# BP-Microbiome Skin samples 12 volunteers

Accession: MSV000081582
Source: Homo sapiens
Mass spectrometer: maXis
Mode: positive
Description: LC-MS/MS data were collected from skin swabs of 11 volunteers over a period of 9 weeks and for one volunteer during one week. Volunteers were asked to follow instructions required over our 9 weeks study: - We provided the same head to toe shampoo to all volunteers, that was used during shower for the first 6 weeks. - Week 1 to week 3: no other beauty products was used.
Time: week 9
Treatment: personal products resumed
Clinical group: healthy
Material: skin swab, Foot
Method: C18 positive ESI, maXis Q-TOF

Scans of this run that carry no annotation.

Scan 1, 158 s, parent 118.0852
data:
  99.043: 15
  118.086: 100

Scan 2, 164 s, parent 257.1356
data:
  89.058: 18
  124.038: 19
  133.087: 19
  153.090: 21
  163.075: 40
  179.167: 21
  204.069: 24
  218.040: 23
  240.152: 20
  257.136: 100

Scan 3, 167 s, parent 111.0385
data:
  87.004: 47
  88.025: 69
  99.013: 100
  100.031: 83
  108.014: 47

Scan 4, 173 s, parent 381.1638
data:
  93.043: 22
  108.067: 20
  121.038: 27
  140.068: 25
  216.136: 20
  303.092: 24
  320.221: 26
  363.154: 44
  364.153: 33
  381.165: 100

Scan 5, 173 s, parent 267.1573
data:
  91.078: 26
  95.089: 24
  193.139: 27
  206.994: 33
  209.041: 24
  215.144: 24
  222.119: 28
  249.157: 26
  250.140: 29
  267.155: 100

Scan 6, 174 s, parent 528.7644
data:
  148.087: 23
  155.067: 28
  171.055: 24
  181.050: 100
  186.122: 25
  214.116: 52
  241.040: 24
  343.100: 37
  379.126: 24
  418.890: 28

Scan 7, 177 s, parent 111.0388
data:
  87.004: 100

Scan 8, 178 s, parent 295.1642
data:
  97.027: 22
  157.131: 28
  160.060: 24
  171.138: 26
  177.061: 22
  219.101: 28
  261.195: 22
  262.056: 26
  271.105: 23
  295.166: 100

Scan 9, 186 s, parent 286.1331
data:
  113.029: 67
  125.064: 55
  211.052: 54
  251.084: 54
  251.125: 57
  251.172: 97
  267.120: 57
  269.144: 100
  269.230: 57
  286.136: 59

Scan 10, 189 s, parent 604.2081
data:
  175.053: 33
  181.041: 51
  205.090: 33
  211.141: 37
  217.093: 34
  307.186: 30
  440.145: 45
  441.150: 65
  531.203: 31
  604.205: 100

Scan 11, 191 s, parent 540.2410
data:
  161.060: 28
  169.056: 29
  177.088: 73
  181.048: 100
  217.046: 28
  221.119: 36
  222.124: 62
  270.150: 28
  331.156: 38
  340.089: 31

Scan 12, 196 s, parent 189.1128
data:
  97.102: 37
  99.077: 29
  104.077: 10
  125.093: 100
  140.031: 38
  143.105: 36
  153.096: 38
  162.008: 31
  187.082: 55
  189.117: 97
